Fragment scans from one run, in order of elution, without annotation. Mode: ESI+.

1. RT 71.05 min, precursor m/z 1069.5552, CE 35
548.0104 <32.7>
548.8416 <100.0>
969.0084 <67.8>

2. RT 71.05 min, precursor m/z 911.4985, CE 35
754.7796 <68.3>
767.3241 <100.0>
779.4411 <43.4>
828.8753 <38.9>

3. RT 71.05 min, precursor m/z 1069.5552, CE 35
361.4058 <13.0>
933.5228 <17.6>
955.3789 <16.0>
992.7256 <100.0>
1034.8881 <11.3>

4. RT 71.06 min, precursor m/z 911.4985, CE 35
422.2498 <15.8>
440.5027 <27.3>
557.0110 <26.6>
732.8118 <28.7>
780.4765 <13.6>
815.4499 <100.0>
816.8430 <48.6>
857.6732 <14.7>
876.7012 <24.8>
894.8274 <53.8>

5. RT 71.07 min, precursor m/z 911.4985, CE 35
339.1594 <24.5>
384.9391 <14.7>
599.7179 <69.2>
675.5574 <26.1>
754.8343 <32.3>
864.9148 <16.5>
876.5899 <60.2>
895.4340 <100.0>

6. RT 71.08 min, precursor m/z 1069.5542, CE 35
643.0585 <58.8>
729.6029 <81.0>
890.3302 <100.0>

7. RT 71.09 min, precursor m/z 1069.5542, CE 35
538.4426 <92.7>
934.6998 <98.8>
980.3457 <96.3>
983.8435 <100.0>
984.6248 <72.9>
1034.6768 <69.8>

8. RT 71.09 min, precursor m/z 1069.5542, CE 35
706.8556 <43.0>
717.8743 <59.4>
758.4378 <53.5>
816.6881 <32.2>
838.6304 <24.4>
857.1119 <70.4>
895.9574 <68.5>
912.1959 <35.3>
921.3157 <100.0>
939.9403 <30.7>
952.5659 <49.9>
980.8220 <36.2>
993.1268 <32.0>
1034.2941 <29.1>
1052.7383 <32.8>
1053.8242 <43.6>

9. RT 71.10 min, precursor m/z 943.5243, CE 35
365.1481 <19.5>
470.5380 <15.8>
543.2895 <93.8>
616.8478 <55.7>
839.3685 <60.5>
908.0883 <17.3>
925.5036 <100.0>

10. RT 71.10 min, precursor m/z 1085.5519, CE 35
511.4301 <28.9>
689.4462 <68.5>
939.1608 <100.0>

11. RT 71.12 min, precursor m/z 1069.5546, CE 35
795.7966 <51.1>
907.3521 <100.0>
949.5559 <61.7>
1025.7142 <29.6>
1050.7017 <51.2>

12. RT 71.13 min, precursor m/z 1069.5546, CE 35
428.9496 <49.2>
746.0957 <100.0>
797.5793 <69.2>
894.1566 <60.4>
992.7250 <58.6>
1048.3481 <38.9>
1052.8452 <32.7>

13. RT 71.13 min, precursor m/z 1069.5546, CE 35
689.8177 <10.9>
816.6901 <30.9>
824.4583 <22.2>
834.2039 <15.6>
840.7023 <13.6>
874.6183 <21.3>
894.6169 <13.5>
912.6040 <100.0>
920.8303 <27.1>
935.3009 <27.9>
953.0055 <11.8>
974.4509 <50.1>
992.5204 <11.6>
1005.7305 <27.1>
1052.5642 <93.1>

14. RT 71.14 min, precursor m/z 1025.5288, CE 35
426.2793 <43.2>
517.4263 <21.2>
697.5308 <16.5>
854.8544 <100.0>
890.4855 <23.9>
987.7246 <30.2>
989.1094 <91.0>

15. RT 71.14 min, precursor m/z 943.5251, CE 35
451.4005 <46.9>
543.1270 <100.0>
829.4470 <40.7>
924.9749 <42.7>

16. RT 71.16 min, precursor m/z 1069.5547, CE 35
493.3859 <8.4>
527.7308 <15.9>
695.1082 <28.0>
833.9882 <30.7>
857.6433 <28.0>
895.7915 <22.7>
916.5953 <66.4>
956.5242 <28.0>
957.1803 <23.1>
975.7848 <13.6>
992.5344 <82.8>
1017.4814 <38.5>
1034.7537 <30.5>
1052.5098 <100.0>
1053.1677 <22.6>

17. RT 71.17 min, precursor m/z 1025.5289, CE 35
363.1246 <33.7>
666.6608 <100.0>
724.5231 <89.7>
812.8977 <16.9>
989.0195 <92.5>

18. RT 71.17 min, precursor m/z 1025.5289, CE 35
823.0817 <100.0>
842.2102 <28.6>
868.4784 <77.8>
988.3267 <28.6>

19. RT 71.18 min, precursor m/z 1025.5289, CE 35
703.7316 <100.0>

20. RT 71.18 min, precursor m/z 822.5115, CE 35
269.2648 <3.0>
392.3536 <3.8>
546.4516 <62.3>
563.1861 <7.4>
586.3839 <66.5>
627.5679 <10.3>
628.4177 <10.6>
645.6015 <11.3>
646.4841 <16.8>
650.2921 <5.4>
663.6591 <7.9>
664.4491 <29.5>
668.3993 <94.1>
686.4021 <100.0>
704.3691 <26.5>
714.4547 <4.8>
722.3615 <6.4>
750.5862 <5.1>
768.3987 <39.6>
786.4266 <45.5>
804.3037 <86.0>
804.9072 <16.5>

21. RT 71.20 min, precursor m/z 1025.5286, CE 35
451.2770 <100.0>
463.5089 <16.5>
480.3745 <16.5>
653.5022 <27.6>
706.7162 <56.0>
715.4386 <57.0>
965.5470 <56.9>
989.1924 <57.4>
990.6672 <75.2>

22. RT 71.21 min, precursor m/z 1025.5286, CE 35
870.4849 <47.1>
908.5548 <34.6>
966.6912 <100.0>
988.6296 <74.3>
989.8381 <49.4>

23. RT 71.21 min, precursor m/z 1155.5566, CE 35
638.0245 <100.0>
824.4214 <28.8>

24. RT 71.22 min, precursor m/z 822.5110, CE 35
463.4664 <8.4>
505.5179 <8.8>
521.5801 <3.1>
546.3187 <68.8>
563.2083 <3.7>
564.4508 <4.3>
586.4926 <69.7>
627.4645 <8.7>
628.3713 <18.4>
645.5622 <19.9>
646.4814 <17.1>
650.5312 <3.9>
663.7036 <9.8>
664.3707 <23.3>
668.4300 <71.8>
686.3018 <100.0>
704.4035 <47.1>
750.5950 <3.9>
768.4580 <33.9>
786.4006 <70.2>
803.6950 <9.5>
804.5159 <68.6>

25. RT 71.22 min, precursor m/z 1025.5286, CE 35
694.1400 <100.0>

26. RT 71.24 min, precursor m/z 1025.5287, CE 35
552.3873 <45.3>
837.2130 <38.9>
940.6161 <100.0>

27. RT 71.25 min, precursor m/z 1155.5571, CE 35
767.0344 <32.4>
927.0712 <41.8>
990.1519 <25.1>
993.3417 <10.9>
1049.7651 <58.4>
1118.5139 <17.1>
1137.0015 <100.0>
1138.6519 <14.8>
1142.2947 <21.8>

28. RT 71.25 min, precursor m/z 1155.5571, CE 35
821.2869 <69.3>
925.9602 <59.0>
983.8521 <34.8>
988.5671 <15.8>
1101.5372 <100.0>

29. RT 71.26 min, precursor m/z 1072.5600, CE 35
506.2208 <55.2>
683.6715 <45.0>
700.6378 <45.4>
875.8041 <86.0>
953.4816 <98.8>
993.5510 <48.3>
1053.8085 <100.0>

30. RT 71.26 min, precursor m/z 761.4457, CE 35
413.2878 <5.0>
446.3563 <13.9>
530.4910 <18.5>
583.3272 <5.0>
674.5990 <31.4>
687.0146 <41.4>
694.2248 <3.0>
698.5976 <14.4>
743.1061 <42.5>
744.7235 <100.0>

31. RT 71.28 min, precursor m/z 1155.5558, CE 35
450.7661 <67.9>
507.5824 <86.1>
941.0396 <39.3>
1132.8756 <100.0>

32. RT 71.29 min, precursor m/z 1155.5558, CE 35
587.2208 <100.0>
716.5559 <54.7>
992.5895 <80.7>

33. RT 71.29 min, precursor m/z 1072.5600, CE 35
875.7037 <19.1>
931.7227 <100.0>
976.9207 <25.2>
1038.8650 <8.2>
1053.9995 <24.9>

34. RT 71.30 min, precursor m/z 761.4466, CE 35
395.2668 <36.1>
515.1794 <20.6>
523.8706 <67.2>
567.2523 <100.0>
712.4860 <20.8>
743.5401 <64.7>

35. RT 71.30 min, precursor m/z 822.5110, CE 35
505.2350 <10.2>
545.4691 <9.2>
546.3591 <46.4>
563.5934 <4.0>
586.4693 <65.9>
609.6718 <4.3>
627.3745 <9.2>
628.3627 <6.1>
645.5646 <9.4>
646.4951 <23.2>
650.4755 <8.7>
663.6619 <14.2>
664.3692 <26.6>
668.4547 <100.0>
686.4111 <83.4>
704.4023 <36.5>
722.2728 <9.0>
750.4453 <19.7>
768.3257 <40.3>
768.9694 <5.3>
786.3773 <41.3>
804.3560 <69.2>

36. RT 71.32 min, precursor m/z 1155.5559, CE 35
323.1578 <11.9>
939.7760 <32.2>
991.7170 <37.5>
1038.1644 <10.1>
1074.9025 <100.0>
1083.5657 <19.6>

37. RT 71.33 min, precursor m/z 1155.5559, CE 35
525.8876 <26.4>
593.0293 <23.1>
919.7278 <50.0>
1075.1200 <100.0>
1115.4790 <63.6>

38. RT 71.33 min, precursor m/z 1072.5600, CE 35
495.1121 <100.0>
842.5609 <16.7>
872.6155 <20.4>
877.6027 <66.7>
975.2942 <46.3>
976.0122 <20.8>
993.8105 <18.6>
1036.2280 <42.5>
1042.3228 <24.1>
1053.8859 <62.8>

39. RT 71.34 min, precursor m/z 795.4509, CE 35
285.2381 <2.6>
299.2580 <2.6>
381.3529 <8.7>
421.4521 <29.8>
439.3926 <85.9>
457.5099 <2.1>
579.4188 <6.6>
597.3340 <100.0>
615.0760 <23.7>
776.4082 <3.7>

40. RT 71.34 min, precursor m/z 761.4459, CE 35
304.7997 <58.4>
490.1766 <100.0>
536.3074 <22.0>
706.2931 <41.5>
714.9913 <22.4>
742.8176 <41.9>
743.4197 <62.5>

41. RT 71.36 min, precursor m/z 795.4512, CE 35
339.0154 <2.5>
381.0228 <2.4>
421.3144 <25.8>
439.2054 <68.4>
457.1125 <2.7>
579.2358 <5.4>
597.2768 <100.0>
614.9752 <16.9>

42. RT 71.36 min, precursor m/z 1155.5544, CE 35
782.5535 <25.4>
792.2495 <25.9>
931.1553 <13.6>
939.4078 <100.0>
1120.9703 <32.1>

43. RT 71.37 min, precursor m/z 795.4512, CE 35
257.3166 <3.0>
404.2921 <8.0>
421.2977 <26.8>
422.3428 <31.3>
439.1615 <47.4>
440.3303 <61.7>
456.7974 <6.4>
457.7082 <12.7>
539.1871 <2.3>
579.3776 <4.5>
580.4709 <4.0>
597.2965 <40.7>
598.3967 <100.0>
615.2431 <15.4>
616.1364 <17.3>
736.4764 <3.7>
752.7809 <2.1>
758.5734 <2.3>
777.6057 <8.4>

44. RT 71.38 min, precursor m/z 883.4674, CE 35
316.8562 <4.7>
383.4366 <8.3>
440.9647 <33.7>
441.7108 <13.4>
469.3713 <23.4>
581.2498 <23.3>
591.2830 <14.5>
599.3984 <71.7>
608.7504 <7.3>
617.1780 <23.6>
627.5942 <10.4>
634.7170 <18.5>
820.9186 <100.0>
821.5276 <89.6>
846.8906 <42.0>
864.6616 <49.0>

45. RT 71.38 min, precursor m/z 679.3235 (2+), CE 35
335.3983 <47.1>
417.1746 <23.6>
419.3229 <23.2>
428.3914 <42.3>
437.1959 <23.6>
449.6193 <20.6>
515.8677 <19.8>
549.4998 <29.2>
589.3063 <26.0>
590.7695 <33.0>
593.5178 <32.0>
605.9310 <26.9>
635.8280 <38.5>
642.4865 <27.4>
647.4197 <44.9>
660.2812 <47.0>
661.3663 <100.0>
670.3537 <22.1>
706.7762 <36.5>
788.6733 <72.9>
802.4353 <23.9>
1094.6155 <45.7>

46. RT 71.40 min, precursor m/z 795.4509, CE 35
245.1966 <3.3>
381.3435 <4.3>
403.4608 <2.2>
421.2555 <37.8>
439.2480 <81.4>
457.3044 <2.3>
579.2679 <5.5>
597.3026 <100.0>
614.9876 <23.8>

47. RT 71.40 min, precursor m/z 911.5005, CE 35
377.3013 <41.7>
795.1367 <54.7>
838.5930 <100.0>
849.6903 <31.0>
892.6776 <59.0>
894.6375 <51.8>

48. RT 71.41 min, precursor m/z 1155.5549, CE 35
793.2532 <58.0>
819.1210 <25.8>
870.9757 <100.0>
1126.6671 <32.0>

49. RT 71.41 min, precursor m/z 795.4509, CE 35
271.3022 <2.7>
365.1916 <3.2>
381.3121 <7.0>
382.3016 <4.3>
403.3524 <3.5>
409.3207 <2.3>
421.2894 <22.5>
422.4194 <28.2>
439.2315 <55.3>
440.4097 <61.7>
457.2797 <2.2>
579.4040 <2.8>
580.3640 <6.1>
597.2518 <65.3>
598.3742 <100.0>
615.2891 <19.9>
616.1870 <16.6>
632.5799 <3.2>
634.1613 <7.9>

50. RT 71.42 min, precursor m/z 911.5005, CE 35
377.6981 <12.7>
423.0135 <7.9>
641.5056 <7.5>
657.9312 <29.9>
662.9349 <6.3>
676.4029 <20.5>
716.6893 <35.0>
736.6796 <5.8>
758.6844 <20.6>
776.6382 <19.0>
780.2225 <6.3>
798.5197 <15.3>
800.0305 <33.5>
816.7613 <46.1>
834.4378 <100.0>
858.5737 <28.7>
876.7104 <10.0>
894.5884 <95.7>

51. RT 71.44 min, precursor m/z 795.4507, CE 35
245.1668 <2.6>
381.0616 <5.4>
403.3419 <2.5>
421.3043 <30.9>
422.3854 <2.9>
439.2421 <75.3>
440.3600 <9.6>
456.5286 <3.2>
457.1813 <2.1>
579.3011 <4.7>
597.2774 <100.0>
598.2886 <11.9>
614.9905 <22.9>

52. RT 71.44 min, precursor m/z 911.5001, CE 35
272.6999 <35.6>
581.1974 <15.1>
834.6786 <43.9>
849.3078 <62.8>
867.3891 <17.8>
893.7720 <100.0>

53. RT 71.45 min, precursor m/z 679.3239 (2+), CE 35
228.6823 <5.6>
288.6550 <18.4>
333.2054 <7.4>
400.5368 <48.4>
433.5586 <91.1>
538.4333 <75.7>
549.3467 <22.0>
556.2724 <27.9>
567.0562 <24.7>
597.5948 <52.9>
619.4465 <17.5>
626.1725 <7.4>
661.0366 <62.8>
783.1405 <22.8>
864.3220 <8.3>
873.5272 <79.3>
886.9105 <48.4>
923.5412 <20.1>
1048.8043 <33.0>
1069.0150 <100.0>
1210.6677 <15.6>

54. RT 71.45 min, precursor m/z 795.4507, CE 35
366.3574 <4.0>
378.0953 <3.7>
421.4698 <29.1>
422.4163 <36.5>
423.1321 <24.8>
423.8157 <6.5>
439.2828 <70.4>
440.2856 <73.8>
441.4156 <56.9>
457.7311 <12.7>
459.5232 <6.9>
527.3983 <3.9>
579.2847 <11.2>
580.4559 <8.0>
581.4525 <15.0>
597.4454 <31.2>
598.3806 <75.6>
599.3934 <100.0>
614.8907 <7.5>
615.9838 <18.0>
617.0013 <16.9>
723.2727 <4.9>

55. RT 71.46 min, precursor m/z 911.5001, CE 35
338.3555 <6.8>
676.9497 <20.0>
692.2631 <20.2>
716.7057 <7.2>
736.6000 <68.6>
776.7128 <9.5>
794.7266 <55.3>
798.8068 <32.1>
816.5800 <67.6>
834.2435 <41.0>
834.9354 <15.6>
840.9828 <25.9>
876.5369 <66.3>
894.5886 <100.0>

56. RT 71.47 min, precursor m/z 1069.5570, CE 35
514.0789 <64.4>
767.4534 <43.5>
778.3851 <14.6>
1004.6216 <100.0>
1033.2131 <22.9>

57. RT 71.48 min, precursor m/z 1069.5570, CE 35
1052.2336 <82.3>
1052.9392 <100.0>

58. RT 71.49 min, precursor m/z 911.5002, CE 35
431.1395 <54.7>
811.1369 <100.0>

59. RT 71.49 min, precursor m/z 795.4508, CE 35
245.2735 <3.6>
273.2590 <4.3>
295.3048 <4.5>
299.3696 <2.5>
365.2767 <2.3>
383.8597 <3.4>
390.9062 <2.4>
403.4593 <3.3>
421.2949 <12.9>
422.3096 <15.7>
423.3124 <13.6>
439.4101 <26.4>
440.3328 <67.5>
441.4075 <47.7>
581.5218 <17.7>
597.4377 <31.5>
598.4056 <54.4>
599.3940 <100.0>
616.1886 <20.5>
617.1711 <22.0>
620.2794 <2.2>
740.5176 <2.3>

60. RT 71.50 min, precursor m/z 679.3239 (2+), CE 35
288.6892 <69.3>
292.9763 <36.7>
474.4963 <57.1>
497.8063 <20.4>
516.1333 <87.6>
537.0783 <22.5>
567.2298 <55.3>
633.3935 <49.0>
645.5281 <100.0>
1049.5554 <61.6>

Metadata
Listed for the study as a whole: food metagenome, blank sample
Instrument: LTQ-FT (Thermo Fisher Scientific)
This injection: food: Tofu; organism: food metagenome
Study: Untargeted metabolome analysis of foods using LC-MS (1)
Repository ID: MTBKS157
